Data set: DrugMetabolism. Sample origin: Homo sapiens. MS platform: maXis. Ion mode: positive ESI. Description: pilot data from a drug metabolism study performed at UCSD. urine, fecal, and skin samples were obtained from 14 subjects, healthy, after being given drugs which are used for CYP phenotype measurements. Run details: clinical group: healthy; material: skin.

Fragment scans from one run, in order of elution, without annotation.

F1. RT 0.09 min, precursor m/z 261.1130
261.112:999 149.011:105 192.049:71 122.085:56 183.085:56 237.893:56 159.963:47 218.958:47 226.968:47 196.953:45 215.862:36 220.963:34

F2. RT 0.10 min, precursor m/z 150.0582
105.029:999 106.037:423 122.015:254 136.035:254 98.988:161 131.999:146

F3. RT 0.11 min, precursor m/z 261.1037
189.974:999 136.929:930 105.029:792 155.054:758 214.928:758 148.956:724 233.010:724 164.918:586 186.990:586

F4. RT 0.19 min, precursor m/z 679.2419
365.136:999 337.100:330 366.139:244 622.027:193 338.110:139 607.642:66 588.243:56 339.111:54 488.408:49 619.982:49 459.077:47 376.316:45 418.992:45 553.886:45 415.059:41 471.038:38 525.871:38 614.328:38 518.929:36 532.669:36 602.032:36 666.013:36

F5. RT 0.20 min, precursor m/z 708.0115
708.015:999 705.980:913 250.937:593 602.019:510 86.905:348 380.898:255 349.944:234 690.012:220 330.932:207 447.907:207 232.929:193 541.875:172 446.913:169 426.895:155 462.879:145 364.904:141 461.899:141 234.958:138 444.905:131 448.939:131 348.935:127 384.898:127

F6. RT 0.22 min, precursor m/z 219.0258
219.025:999 200.042:165 209.049:111 191.035:53 161.025:32 168.002:27 155.025:24 177.006:23 190.980:22 182.030:18 110.013:17 150.009:17 182.977:16 129.000:15 143.999:15 146.996:13 131.985:13 192.058:13 185.186:12 186.017:12 171.005:11 184.239:11

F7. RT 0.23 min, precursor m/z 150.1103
150.110:999 132.099:116 128.018:108 137.027:45 119.015:33 146.028:27 98.971:19 114.083:16 110.006:16 96.010:13 118.038:11 120.849:10 107.031:10 119.090:10 138.034:10 147.031:10 141.010:9 88.070:9 135.039:8 140.031:8 87.027:8 119.998:8

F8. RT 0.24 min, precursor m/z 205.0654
205.065:999 203.052:174 145.047:35 149.026:30 185.038:19 183.014:18 140.068:18 85.027:17 186.111:15 100.018:14 103.037:14 189.087:14 194.056:14 177.056:13 166.018:13 193.033:13 139.995:12 200.998:12 148.045:11 162.045:11 186.066:11 142.047:10

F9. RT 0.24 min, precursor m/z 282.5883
192.054:999 183.049:356 193.055:205 162.043:76 174.043:72 191.038:68 184.052:66 200.044:65 201.059:54 153.039:50 173.028:45 147.036:44 203.038:39 185.029:36 143.016:34 161.028:34 245.048:32 127.036:31 263.062:25 155.019:25 209.048:23 145.047:23

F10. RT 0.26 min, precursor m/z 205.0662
205.067:999 203.052:329 130.047:108 188.088:73 188.054:66 115.035:55 185.038:54 76.069:51 116.065:51 175.046:45 169.101:44 145.051:43 187.066:38 128.021:34 144.061:32 85.025:27 152.982:26 155.035:26 157.092:26 76.021:25 76.034:25 109.021:25

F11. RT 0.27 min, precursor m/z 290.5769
200.043:999 191.038:207 209.050:123 201.050:65 155.025:50 182.033:50 127.035:49 161.024:43 170.031:39 202.044:32 152.020:32 192.046:26 146.022:22

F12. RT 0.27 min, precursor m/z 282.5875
192.054:999 183.048:278 193.058:169 155.022:85 97.022:81 201.054:75 138.033:73 184.049:71 191.037:68 272.065:65 200.044:60 127.036:59 174.040:59 219.015:59 183.219:58 281.076:58 156.074:55 245.050:50 147.036:43 132.033:42 161.025:42 263.064:40

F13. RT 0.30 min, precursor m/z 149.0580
149.057:999 130.048:261 102.050:164 105.029:161 132.097:80 84.040:73 131.052:49 128.018:39 137.015:33 106.041:30 103.036:29 118.983:28 139.017:28 132.045:27 118.045:24 131.029:24 85.025:22 112.040:22 130.014:21

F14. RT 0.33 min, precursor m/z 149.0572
149.056:999 105.030:188 84.040:117 130.048:104 102.051:71 137.027:38 130.019:25

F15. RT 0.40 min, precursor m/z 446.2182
132.099:999 149.056:214 86.091:183 133.101:79 136.058:53 308.928:44 349.038:44 337.106:41 338.101:38 187.017:36 233.079:35 288.178:35 384.914:35 132.057:33 268.107:33 169.003:32 295.085:31 199.965:30 152.050:29 228.975:29 283.012:28 87.050:26

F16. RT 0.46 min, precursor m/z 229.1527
229.153:999 184.057:443 185.055:132 189.003:71 126.060:66 137.061:66 163.937:64 223.009:64 177.072:61 143.067:59 183.025:59 126.989:57 167.073:57 211.088:57 156.065:54 181.945:54 115.035:52 198.097:49 97.019:47 105.032:47 212.992:47 149.056:38

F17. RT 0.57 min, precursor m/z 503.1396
503.137:999 341.081:170 325.088:139 311.109:73 281.067:71 321.061:68 321.130:66 340.063:66 92.037:63 293.064:60 330.158:60 398.979:60 164.916:55 359.070:55 375.005:55 500.340:55 177.014:52 328.998:52 364.077:52 323.060:50 402.141:50 476.983:50

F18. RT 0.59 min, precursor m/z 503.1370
503.137:999 341.083:256 489.202:123 166.092:103 408.944:93 501.217:90 141.048:87 344.871:87 223.114:83 342.085:83 246.977:77 135.001:73 319.055:73 384.946:73 459.054:73 301.057:70 256.979:67 257.086:67 312.014:67 316.835:67 224.879:63 297.052:63

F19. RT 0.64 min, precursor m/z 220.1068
176.116:999 220.107:191 95.057:105 215.009:35 132.077:31 152.930:30 173.128:27 213.969:27 190.962:26 137.018:24 82.058:24 170.057:23 136.944:21 177.108:21 174.984:20

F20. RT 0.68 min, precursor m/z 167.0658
120.077:999 167.067:347 121.081:87 84.957:52 149.064:34 143.993:30 125.022:23 124.026:22 125.987:21

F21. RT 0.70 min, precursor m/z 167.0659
120.077:999 167.065:728 84.954:155 143.994:92 107.084:49 121.076:47 149.054:47 131.039:41 132.051:33 163.025:33 103.049:31 105.026:31 150.059:31 151.075:23 155.951:23

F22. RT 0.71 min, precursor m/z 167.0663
167.065:999 120.077:223 84.956:129 85.060:68 155.028:57 149.059:55 127.073:53 151.022:49 133.023:47 137.021:41 149.130:41 105.031:39 131.041:39 141.056:37 121.078:35 148.066:33 86.947:31

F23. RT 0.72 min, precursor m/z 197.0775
197.077:999 155.025:123 150.089:78 137.056:69 151.094:69 182.970:69 176.002:66 105.030:63 165.052:48

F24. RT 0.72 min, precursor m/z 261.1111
261.110:999 196.053:165 168.065:84 157.051:78 190.050:78 150.968:75 161.042:69 106.974:66 174.103:57 199.062:57 236.926:57 242.133:57 218.954:54 259.118:54 245.048:48

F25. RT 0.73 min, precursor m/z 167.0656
167.067:999 120.077:213 84.956:125 146.037:105 134.037:95 141.096:90 105.032:72 103.049:59 112.024:59 127.074:59 143.998:56 145.013:54

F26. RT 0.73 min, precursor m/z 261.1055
261.107:999 164.920:107 150.026:101 125.097:94 216.111:88 219.034:84 173.039:81 215.095:81 245.142:78 96.041:71 193.095:68 200.117:68 205.061:68 137.092:65 170.042:58 200.062:55 136.910:52 176.980:52

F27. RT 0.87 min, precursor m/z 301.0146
221.058:999 223.059:193 222.065:162 157.081:155 186.087:155 301.017:112 169.045:87 185.083:85 224.066:77 158.083:70 137.023:58 186.066:58 204.029:56 169.066:55 142.934:51 173.042:51 224.028:46 241.082:44 169.090:39 130.091:37 170.046:37 182.972:37

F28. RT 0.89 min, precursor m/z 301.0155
221.058:999 223.053:220 186.085:176 157.081:129 222.063:107 301.012:94 204.025:55 157.047:36 158.084:35 179.040:35 299.136:35 285.094:34 122.099:33 151.032:33 226.029:33 201.047:30 238.113:30 241.054:30 133.093:26 209.064:26 191.055:25 176.966:24

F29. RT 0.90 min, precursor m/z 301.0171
221.057:999 186.089:276 223.054:226 157.082:131 222.062:115 185.079:91 301.021:83 129.050:73 204.030:73 203.054:70 232.957:39 169.057:38 202.107:38 281.081:33 192.891:30 239.064:30 292.985:30 231.090:29 105.030:27 162.073:25 258.020:25 219.036:24

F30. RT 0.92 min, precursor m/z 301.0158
221.059:999 186.088:159 301.017:119 223.055:98 187.088:67 222.064:44 224.191:29 103.943:28 169.068:27 157.008:26 160.974:25 158.086:25 216.001:24 159.079:23 163.037:23 180.103:23 186.987:22 158.971:21 194.052:21 211.088:21 220.957:20

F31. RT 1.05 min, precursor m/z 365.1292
233.077:999 243.099:619 157.081:495 209.070:495 289.028:460 176.912:292 198.105:283 212.984:265 344.881:256 199.091:247 134.971:239 341.183:230 89.056:212 346.095:212 245.123:203 275.961:203 164.919:186 191.047:186 153.046:177 170.991:168 266.094:168 291.025:168

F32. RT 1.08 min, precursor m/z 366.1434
233.079:999 234.090:186 179.055:162 248.995:162 191.084:157 207.067:157 347.124:142 243.096:118 248.950:113 178.063:108 253.120:108 239.087:103 276.168:103 329.012:98 157.079:93 211.090:93 291.075:93 301.973:93 310.966:93 237.060:78

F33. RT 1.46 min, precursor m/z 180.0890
171.082:999 180.088:273 172.089:196 170.065:115 133.028:79 84.953:74 162.057:68 144.060:65 173.048:61 162.082:59 137.983:45 118.043:43 134.092:41 135.077:41 90.943:38 176.976:38 115.003:36 136.007:36

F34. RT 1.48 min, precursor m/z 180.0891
171.083:999 180.090:987 162.081:162 144.063:129 142.062:114 161.039:114 165.012:111 83.083:108 173.047:102 107.083:99 143.105:93 120.969:72 83.043:66 121.060:66 127.001:63 156.922:60 125.092:48 169.984:48

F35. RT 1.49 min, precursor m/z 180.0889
171.084:999 180.090:514 125.094:89 172.089:69 163.019:66 162.084:57 138.040:55 137.020:51 146.957:51 173.054:51 133.038:50 150.079:50 139.048:48 129.964:42 173.989:42 97.099:41 83.079:39 85.059:37 143.094:32 133.017:28

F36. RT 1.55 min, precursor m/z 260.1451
180.088:999 143.106:607 171.084:469 243.028:146 181.095:138 125.093:90 180.890:88 202.998:85 107.082:75 145.104:67 172.085:63 243.054:63 130.040:58 105.022:56 150.039:56 199.061:56 213.019:56 233.044:56 151.070:50 217.078:50 132.100:48 148.036:46

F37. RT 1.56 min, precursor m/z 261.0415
180.089:999 171.085:533 143.103:416 125.092:296 243.032:205 144.104:186 158.963:176 97.102:145 181.098:145 115.951:135 173.091:113 217.072:113 225.029:113 226.998:113 231.935:113 162.083:95 164.922:95 182.088:82 196.072:82 200.059:82 189.091:79 245.931:79

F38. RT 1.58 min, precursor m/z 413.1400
413.145:999 183.104:145 251.130:125 283.026:107 149.048:105 261.002:105 255.068:99 276.995:87 297.034:87 251.085:73 334.067:73 206.072:67 227.054:67 251.019:67 393.115:64 149.067:58 315.036:58 367.028:55 355.003:52 246.959:49 275.935:46 353.953:46

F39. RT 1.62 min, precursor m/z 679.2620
365.137:999 337.103:351 366.144:210 338.106:156 414.167:66 180.051:48 483.440:48 339.114:47 350.071:41 399.091:41 405.893:41 368.949:39 394.244:39 403.995:39 514.842:39 623.046:39 505.165:38 527.054:38 143.105:36 337.060:36 345.978:36 371.082:36

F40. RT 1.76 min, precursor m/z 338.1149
181.083:999 182.083:103 215.056:81 290.062:70 139.051:66 223.063:58 319.970:58 83.044:54 279.886:54 119.086:50 330.820:50 320.953:48

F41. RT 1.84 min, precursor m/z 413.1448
413.141:999 225.111:55 189.048:45 278.077:37 330.114:37 334.093:33 386.977:33 129.051:29 187.095:29 358.246:29 199.065:28 321.118:28 251.080:27 252.087:27 382.124:27 383.122:27 411.129:27 211.095:25 139.049:24 177.029:24 369.095:24 103.045:23

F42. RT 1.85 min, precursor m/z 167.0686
167.069:999 145.014:107 123.041:89 146.054:89 84.950:85 152.041:85 85.059:73 105.061:70 149.093:70 142.963:60 143.993:54

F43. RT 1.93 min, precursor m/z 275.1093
275.107:999 105.028:137 245.049:107 207.047:91 258.100:82 216.969:79 231.935:79 195.029:76 158.996:67 227.944:67 259.096:67 237.063:64 259.118:64 230.940:61 182.071:58 184.058:58 234.930:58 257.965:52

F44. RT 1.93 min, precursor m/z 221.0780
221.074:999 105.032:269 168.032:187 181.046:119 212.015:112 147.081:109 157.083:95 179.068:71 211.077:68 215.015:65 185.118:61 125.957:58 143.070:54 195.116:54 214.930:54

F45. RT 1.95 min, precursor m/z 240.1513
89.055:999 133.083:632 151.096:197 163.071:115 195.124:102 134.086:101 181.046:83 177.110:79 114.101:71 175.075:70 153.028:42 163.097:42 203.104:41 148.055:40 221.140:37 123.076:35 178.133:35 155.072:33 181.019:33 90.058:31 167.071:31 193.040:31

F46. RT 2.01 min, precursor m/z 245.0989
245.100:999 97.026:68 198.135:58 81.064:51 127.085:51 165.083:51 209.152:49 137.092:45

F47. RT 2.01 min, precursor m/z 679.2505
365.138:999 366.138:378 337.107:339 367.133:139 338.110:116 612.946:83 508.895:54 519.158:54 623.026:54 488.447:50 302.072:48 449.536:46 492.961:46 287.030:43 423.123:43 503.161:43 660.253:43 419.027:41 641.086:41 140.052:40 430.081:40 483.113:40

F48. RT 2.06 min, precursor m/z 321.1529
321.152:999 303.140:583 304.147:110 231.227:30 125.021:26 150.139:24 238.062:22 262.104:22 151.092:21 234.023:20 247.022:20 209.921:19 259.050:19 291.094:19 299.077:19 188.062:18 229.021:18 286.141:17 304.305:17 306.342:17 174.104:16 304.104:16

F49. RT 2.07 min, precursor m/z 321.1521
321.152:999 303.142:402 319.136:36 174.105:33 304.143:31 304.171:17 249.035:13 222.103:12 192.084:12 140.993:11 202.055:11 285.145:11 207.059:10 215.022:10 277.143:10 167.103:10 225.067:10 246.032:10 259.161:10 183.105:9 217.100:9 272.986:9

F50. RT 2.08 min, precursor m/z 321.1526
321.151:999 303.141:590 139.037:64 304.149:64 262.074:18 244.078:15 140.028:15 240.299:14 287.116:14 248.108:13 141.093:13 158.969:12

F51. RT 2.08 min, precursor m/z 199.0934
199.092:999 181.083:320 183.102:122 153.090:82 95.046:75 141.087:63 158.976:56 174.972:56 190.043:47 166.056:42 180.097:40 187.921:38 189.045:36 167.034:35 177.006:35 181.055:35 109.063:33 142.055:33 159.944:33 170.062:33 170.092:33 176.961:33

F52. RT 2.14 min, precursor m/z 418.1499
303.087:999 304.089:233 151.035:102 184.101:87 305.090:80 167.027:56 257.144:56 371.054:56 397.983:52 245.084:51 115.082:47 183.099:46 149.059:44 163.045:44 239.153:44 170.053:43 237.061:43 308.068:43 116.067:41 242.079:39 416.202:38 118.081:36

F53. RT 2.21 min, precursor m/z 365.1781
365.178:999 347.166:327 348.166:46 167.064:32 348.200:20 225.092:17 171.106:15 363.155:15 283.021:13 349.170:13 179.063:12 197.085:12 83.053:11 325.205:11 151.109:11 302.191:11 347.125:11 258.122:11 193.084:10 208.094:10 203.134:10 221.082:10

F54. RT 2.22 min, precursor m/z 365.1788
365.179:999 347.168:347 348.173:58 185.078:37 191.079:10 184.071:9 253.183:9 235.057:9 298.985:9 222.974:8 172.117:7

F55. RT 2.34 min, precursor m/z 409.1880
409.190:999 391.193:119 278.162:53 407.188:27 406.674:21 407.147:20 275.081:18 249.106:16 149.096:15 392.187:15 193.083:15 365.104:15 239.137:14 332.161:14 268.074:12 211.093:11 250.088:11 336.189:11 192.078:11 230.093:11 239.165:11 205.053:11

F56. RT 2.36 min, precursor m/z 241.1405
241.141:999 147.114:51 147.082:43 151.072:42 205.124:37 139.117:32 140.041:32 181.128:30 222.118:30 230.079:28 140.018:27 233.109:27 105.027:27 140.109:25 141.087:25 213.079:25 126.054:24 191.021:24 234.063:24 181.047:23 154.092:22 155.063:22

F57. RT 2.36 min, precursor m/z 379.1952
379.195:999 347.170:493 207.063:178 181.047:117 333.137:90 377.183:85 113.068:63 145.044:63 85.087:55 202.050:53 359.091:53 153.085:52 165.059:52 201.057:52 197.099:47 85.024:45 156.033:43 285.171:43 305.091:43 351.185:43 167.109:42 219.055:42

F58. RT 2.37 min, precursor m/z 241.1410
241.142:999 126.051:185 223.107:117 223.124:117 207.145:79 113.066:56 209.122:46 196.125:42 197.126:37 230.086:37 99.040:36 177.007:36 165.088:35 166.085:35 188.081:35 227.981:35 89.033:33 194.126:32 201.072:32 207.098:32 132.102:31 174.030:31

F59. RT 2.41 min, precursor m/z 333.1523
333.152:999 149.057:209 331.132:166 105.030:35 150.059:27 198.142:27 227.053:27 163.083:24 245.065:23 216.973:22 283.053:22 172.142:22 304.102:20 221.187:19 174.091:18 243.051:18 250.117:18 320.103:18 163.039:17 214.027:17 323.141:17 144.105:17

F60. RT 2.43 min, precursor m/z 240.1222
240.123:999 163.070:114 126.051:112 223.137:94 159.078:61 99.037:47 205.123:47 139.021:39 141.089:39 222.992:39 191.046:37 112.080:36 231.072:35 209.073:33 121.101:32 193.048:32 213.054:31 211.143:30 177.124:25 182.050:25 212.115:25 221.112:25

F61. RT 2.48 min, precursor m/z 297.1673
297.168:999 295.122:116 279.137:75 295.150:74 281.138:58 135.038:54 201.091:52 237.104:51 255.081:50 295.188:50 113.960:44 130.042:44 105.066:42 147.078:42 193.114:38 231.014:38 281.232:38 185.014:37 241.109:37 109.096:35 223.060:35 149.086:34

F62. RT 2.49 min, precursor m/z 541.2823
541.284:999 283.154:167 539.173:132 249.112:123 523.275:113 181.048:94 281.134:48 524.279:45 337.108:41 500.315:34 267.158:30 343.101:30 297.175:29 225.111:23 265.105:20 284.158:19 325.159:19 325.091:19 183.110:17 219.099:17 299.093:14 297.133:14

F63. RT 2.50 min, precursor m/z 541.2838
541.282:999 151.037:123 523.270:103 283.151:81 337.107:71 313.089:56 539.183:56 249.113:53 267.155:52 497.227:52 297.165:51 181.048:50 295.151:39 225.108:34 338.099:27 199.057:26 281.135:25 250.116:20 539.281:20 167.068:19 498.229:19 281.091:19
